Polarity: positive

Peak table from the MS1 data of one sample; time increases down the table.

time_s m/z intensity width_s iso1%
4 271.916 3.8e3 1 -
4 158.962 7.1e3 17 -
6 216.086 3.0e3 6 -
6 263.932 2.7e3 2 -
7 232.930 6.8e3 2 -
7 278.935 2.4e3 2 -
7 307.935 2.1e3 5 -
7 259.974 2.0e3 3 -
8 258.982 2.7e3 4 -
8 349.988 1.9e3 3 -
8 239.966 4.1e3 3 -
8 230.889 3.7e3 8 -
8 216.089 2.7e3 3 -
9 231.910 4.7e3 4 -
9 271.916 4.0e3 7 -
9 247.955 1.9e3 4 -
9 220.169 3.6e3 5 -
10 218.977 3.0e3 11 -
10 255.003 4.6e3 2 -
10 260.925 2.5e3 13 -
11 259.981 2.2e3 7 -
11 146.976 1.9e3 14 -
12 220.169 3.4e3 2 -
12 282.910 3.3e3 5 20
12 249.918 2.2e3 7 -
13 198.938 3.2e3 3 -
14 239.966 4.5e3 7 -
14 241.999 3.0e3 5 -
14 282.907 2.7e3 1 -
15 263.928 2.8e3 2 -
15 216.086 2.8e3 8 -
15 254.997 4.4e3 6 -
16 173.929 2.0e3 9 -
16 299.115 1.2e4 2 -
16 324.135 8.1e3 2 -
16 156.990 6.9e3 1 -
16 100.956 4.8e3 2 -
16 230.893 4.5e3 3 -
16 309.143 3.9e3 1 -
16 115.963 3.6e3 1 -
16 175.004 2.2e3 2 -
16 293.924 1.9e3 2 -
16 98.962 1.1e4 2 -
16 230.889 4.8e3 4 -
16 271.916 4.6e3 5 -
16 293.120 7.3e3 3 13
17 322.971 2.0e3 9 -
18 291.963 3.5e3 3 -
18 96.960 2.0e3 2 -
18 274.965 1.1e4 2 -
18 216.953 8.4e3 2 -
18 387.935 3.5e3 2 -
18 208.087 3.5e3 2 -
18 317.015 3.4e3 2 -
18 309.151 2.6e3 2 -
18 146.029 1.6e4 2 -
18 262.010 1.4e4 1 -
18 82.014 1.3e4 2 13
18 258.979 1.2e4 2 -
18 275.987 1.1e4 2 -
18 124.041 8.6e3 2 -
18 100.549 7.4e3 2 -
18 145.006 7.2e3 1 -
18 125.037 6.9e3 2 -
18 341.103 5.1e3 2 -
18 186.036 4.8e3 2 -
18 245.000 4.5e3 1 -
18 323.092 4.3e3 2 -
18 283.027 4.1e3 1 -
18 177.573 3.4e3 2 -
18 164.067 3.3e3 2 -
18 168.025 3.2e3 2 -
18 328.901 3.0e3 2 -
18 371.962 2.9e3 1 -
18 262.959 2.6e3 2 -
18 159.560 2.6e3 2 -
18 282.064 1.9e3 2 -
18 100.024 1.9e3 1 -
18 277.989 1.9e3 1 -
19 171.149 8.8e3 3 -
19 224.989 7.6e3 1 -
19 240.968 5.0e3 2 -
19 126.102 3.2e3 2 -
19 109.075 3.0e3 1 -
19 342.101 2.9e3 1 -
19 73.531 2.5e3 2 -
19 158.166 2.4e3 2 -
19 84.080 6.2e3 2 -
19 218.151 1.2e4 2 -
19 404.997 9.4e3 1 -
19 408.920 8.0e3 1 -
19 356.908 7.9e3 2 -
19 418.881 5.8e3 1 -
19 185.115 5.0e3 2 -
19 470.889 3.1e3 2 -
19 442.878 2.1e3 2 -
20 644.838 1.3e4 1 -
20 508.862 1.2e4 2 -
20 628.861 1.1e4 1 -
20 712.824 1.1e4 1 -
20 576.847 1.1e4 1 -
20 492.885 1.1e4 1 -
20 560.874 8.7e3 1 -
20 696.849 8.3e3 1 -
20 660.811 8.1e3 1 -
20 524.836 8.0e3 2 -
20 780.814 7.9e3 1 -
20 592.824 6.3e3 2 -
20 848.796 6.3e3 1 -
20 372.885 5.5e3 1 -
20 796.784 5.3e3 1 -
20 864.773 5.0e3 1 -
20 306.896 4.4e3 1 -
20 236.907 4.1e3 1 -
20 916.785 4.1e3 1 -
20 932.762 3.7e3 1 -
20 322.871 3.4e3 1 -
20 177.061 2.6e3 1 -
20 178.058 2.3e3 2 -
20 345.027 2.0e3 1 -
20 640.826 1.9e3 2 -
20 902.739 1.5e4 1 -
20 770.855 1.4e4 1 -
20 244.926 1.3e4 1 -
20 359.001 1.3e4 1 -
20 562.964 1.1e4 1 -
20 396.876 1.1e4 2 -
20 216.014 1.1e4 2 -
20 838.843 9.6e3 1 -
20 600.838 9.4e3 1 -
20 124.923 9.1e3 2 -
20 90.976 9.1e3 2 -
20 532.850 9.0e3 1 -
20 200.041 8.7e3 1 -
20 752.789 8.3e3 1 -
20 668.831 8.2e3 1 -
20 616.814 7.6e3 1 -
20 336.845 6.6e3 1 -
20 494.977 5.2e3 1 -
20 515.884 4.6e3 2 -
20 188.175 4.6e3 2 -
20 294.940 4.5e3 1 -
20 776.800 4.1e3 1 -
20 189.159 3.3e3 2 -
20 676.787 2.9e3 1 -
20 351.993 2.8e3 1 -
20 472.822 2.8e3 1 -
20 744.775 2.7e3 1 -
20 555.958 2.4e3 1 -
20 608.796 2.4e3 1 -
20 559.020 2.2e3 1 -
20 336.019 2.2e3 1 -
20 480.840 1.5e4 1 -
20 276.872 1.2e4 1 -
20 251.032 1.1e4 1 -
20 412.850 7.4e3 1 -
20 355.061 4.5e3 1 -
21 207.973 1.5e4 1 -
21 239.921 8.2e3 1 -
21 165.986 6.8e3 1 -
21 120.003 4.5e3 1 -
21 150.014 4.4e3 1 -
21 197.101 4.3e3 2 -
21 213.075 3.6e3 2 -
21 179.091 2.9e3 2 -
21 180.904 7.4e3 4 -
21 203.932 6.2e3 1 -
21 196.877 5.0e3 2 -
21 298.067 3.8e3 1 -
21 187.957 3.1e3 2 -
21 353.053 9.8e3 1 -
21 156.077 9.6e3 1 -
21 348.934 9.1e3 1 -
21 151.048 7.6e3 2 -
21 164.929 7.2e3 4 -
21 110.071 6.3e3 1 -
21 344.033 5.5e3 3 -
21 610.979 5.2e3 1 -
21 390.915 4.8e3 1 -
21 435.987 4.8e3 1 -
21 137.071 3.7e3 2 -
21 399.148 3.5e3 2 -
21 414.001 2.9e3 1 -
21 318.982 2.9e3 2 -
21 189.134 2.3e3 1 -
22 289.943 8.0e3 2 -
22 192.025 7.8e3 2 -
22 436.944 7.2e3 1 -
22 305.920 7.1e3 1 -
22 420.016 6.7e3 1 -
22 147.076 6.0e3 1 -
22 388.029 4.7e3 2 -
22 263.075 4.6e3 1 -
22 304.998 4.1e3 2 -
22 451.997 3.2e3 1 -
22 409.904 2.5e3 1 -
22 425.877 2.4e3 3 -
22 320.977 2.4e3 2 -
22 398.036 2.0e3 1 -
22 142.949 1.9e3 3 -
22 283.020 1.2e4 2 -
22 257.003 1.1e4 2 -
22 235.021 7.8e3 2 -
22 84.044 6.1e3 2 -
22 360.032 4.7e3 2 -
22 159.077 3.7e3 1 -
22 511.099 3.6e3 2 -
22 346.031 3.3e3 2 -
22 298.994 3.3e3 2 -
22 512.105 3.1e3 2 -
22 102.056 2.6e3 1 -
22 340.023 2.3e3 3 -
22 108.011 2.2e3 2 -
22 324.049 8.3e3 2 -
22 114.067 4.0e3 2 -
22 97.029 2.1e3 2 -
22 284.054 4.9e3 2 -
22 281.020 3.3e3 4 -
22 186.076 2.0e3 1 -
22 647.118 1.9e3 2 -
23 465.052 1.4e4 2 -
23 274.093 1.4e4 2 10
23 245.234 1.1e4 2 17
23 171.149 9.9e3 2 -
23 169.133 8.5e3 2 -
23 90.055 7.7e3 2 -
23 471.062 6.5e3 2 -
23 298.056 6.1e3 1 -
23 227.223 6.0e3 2 -
23 292.104 5.6e3 2 14
23 487.033 4.8e3 1 -
23 354.079 4.7e3 2 -
23 370.054 3.5e3 2 -
23 177.007 3.4e3 2 -
23 329.199 2.7e3 2 -
23 354.976 2.6e3 2 -
23 310.115 2.6e3 2 -
23 136.048 2.5e3 1 -
23 493.046 2.1e3 2 -
23 467.050 1.9e3 2 -
23 705.190 9.9e3 2 21
23 244.078 8.6e3 2 -
23 102.091 7.2e3 1 -
23 348.070 6.4e3 3 -
23 138.054 2.7e3 2 -
23 369.252 2.7e3 2 -
23 233.027 2.7e3 3 -
23 317.193 2.4e3 1 -
23 260.053 2.3e3 2 -
23 374.215 2.1e3 1 41
23 200.024 1.9e3 2 -
23 263.018 3.9e3 3 -
23 314.084 3.3e3 2 -
23 299.244 3.1e3 1 -
23 345.214 2.7e3 2 -
23 269.237 2.7e3 2 -
23 428.288 2.4e3 1 -
23 362.013 2.3e3 2 -
23 272.173 2.1e3 2 -
24 188.129 1.2e4 1 -
24 144.101 6.6e3 2 -
24 346.040 6.3e3 2 14
24 112.050 6.0e3 1 -
24 851.274 5.4e3 2 -
24 176.127 5.3e3 2 11
24 136.061 3.5e3 2 -
24 186.109 3.0e3 2 -
24 327.066 2.4e3 2 -
24 441.112 2.1e3 2 -
24 189.130 2.0e3 2 -
24 361.186 1.9e3 2 -
24 192.159 1.4e4 2 10
24 172.134 4.8e3 2 -
24 174.150 2.6e3 1 -
24 204.380 9.2e3 2 -
24 207.986 2.7e3 6 -
24 159.018 1.9e3 2 -
25 145.050 8.9e3 2 -
25 193.931 4.8e3 7 -
25 131.930 4.3e3 6 -
25 136.932 1.2e4 8 -
25 172.957 5.8e3 7 -
25 161.981 3.5e3 5 -
25 115.958 3.0e3 3 -
25 191.973 2.9e3 3 -
25 174.954 2.3e3 6 -
25 204.997 8.8e3 6 -
25 265.023 8.2e3 9 -
25 245.917 2.9e3 7 -
25 202.038 2.6e3 3 -
25 130.527 2.6e3 5 -
26 118.086 3.8e3 2 -
26 229.152 3.1e3 3 -
26 139.531 2.4e3 8 -
26 163.970 2.4e3 7 -
26 233.915 2.4e3 8 -
26 189.017 2.2e3 7 -
26 179.990 2.4e3 9 -
27 203.223 8.1e3 4 -
27 218.983 6.1e3 5 -
27 257.233 2.1e3 5 -
27 112.112 2.1e3 7 -
27 129.138 2.9e3 8 -
27 261.911 2.2e3 5 -
27 307.914 2.3e3 7 -
28 195.969 1.4e4 10 -
28 236.999 3.2e3 3 -
28 223.008 4.3e3 4 -
29 156.042 4.1e3 8 -
29 279.917 2.1e3 3 -
29 263.928 3.2e3 7 -
29 202.183 4.3e3 4 -
29 266.892 2.6e3 6 -
30 142.977 5.4e3 7 -
30 325.924 2.6e3 6 -
30 232.927 2.4e3 5 -
30 202.015 2.3e3 4 -
30 123.040 6.9e3 7 -
30 112.978 3.5e3 7 -
30 214.918 1.5e4 6 -
30 257.979 5.3e3 5 -
30 255.003 4.0e3 4 -
30 290.946 3.7e3 5 -
31 185.022 8.2e3 7 -
31 255.945 5.0e3 7 -
31 203.036 1.3e4 3 -
31 159.968 1.1e4 7 -
31 273.955 1.0e4 4 -
31 160.987 8.2e3 5 -
31 162.008 3.7e3 5 -
31 182.985 3.2e3 8 -
31 146.028 3.1e3 4 -
31 357.080 2.7e3 5 -
31 289.928 2.4e3 4 -
31 147.989 2.2e3 5 -
31 77.039 1.2e4 2 -
31 194.153 1.0e4 4 -
31 280.098 9.6e3 2 -
31 88.022 8.9e3 1 -
31 297.924 6.1e3 1 -
31 151.036 5.6e3 8 -
31 229.143 3.1e3 2 -
31 132.903 2.6e3 7 -
31 216.952 2.1e3 1 -
31 161.134 1.9e3 1 -
32 187.056 8.6e3 5 -
32 167.013 7.3e3 8 -
32 169.045 4.3e3 5 -
32 258.130 4.0e3 4 -
32 171.993 2.7e3 6 -
32 200.996 2.4e3 4 -
32 173.929 1.9e3 8 -
32 136.060 5.1e3 2 -
32 317.981 3.2e3 2 -
32 139.988 3.2e3 9 -
32 515.143 3.6e3 2 44
32 267.059 2.9e3 2 -
32 302.002 2.2e3 3 -
32 434.119 1.9e3 2 -
33 113.032 1.5e4 1 -
33 112.049 8.9e3 2 -
33 186.111 5.3e3 1 -
33 368.989 4.5e3 1 -
33 324.059 3.6e3 2 -
33 596.171 2.5e3 2 58
33 361.182 2.2e3 2 -
33 247.057 1.3e4 2 -
33 192.159 8.5e3 2 11
33 362.009 4.9e3 3 -
33 174.001 3.4e3 2 -
33 414.980 3.1e3 2 -
33 300.040 2.8e3 2 -
33 520.977 2.8e3 2 -
33 230.001 2.4e3 2 -
33 339.006 2.4e3 2 -
33 253.998 2.3e3 4 -
33 267.979 2.2e3 2 -
33 354.940 2.0e3 2 -
33 466.939 1.9e3 2 -
33 174.147 1.9e3 2 -
33 152.000 1.6e4 2 8
33 241.000 1.6e4 2 -
33 278.054 1.4e4 2 -
33 201.006 1.3e4 2 -
33 234.028 1.3e4 2 -
33 265.023 1.3e4 3 -
33 203.039 1.1e4 2 -
33 110.974 1.1e4 2 -
33 309.049 1.0e4 2 -
33 136.023 1.0e4 2 -
33 154.990 8.5e3 168 -
33 393.002 8.3e3 2 -
33 206.033 8.0e3 1 -
33 167.509 6.5e3 2 -
33 140.998 6.0e3 2 -
33 119.018 5.9e3 2 -
33 154.033 4.8e3 2 -
33 353.011 4.6e3 2 -
33 377.024 4.6e3 2 -
33 231.082 4.0e3 2 22
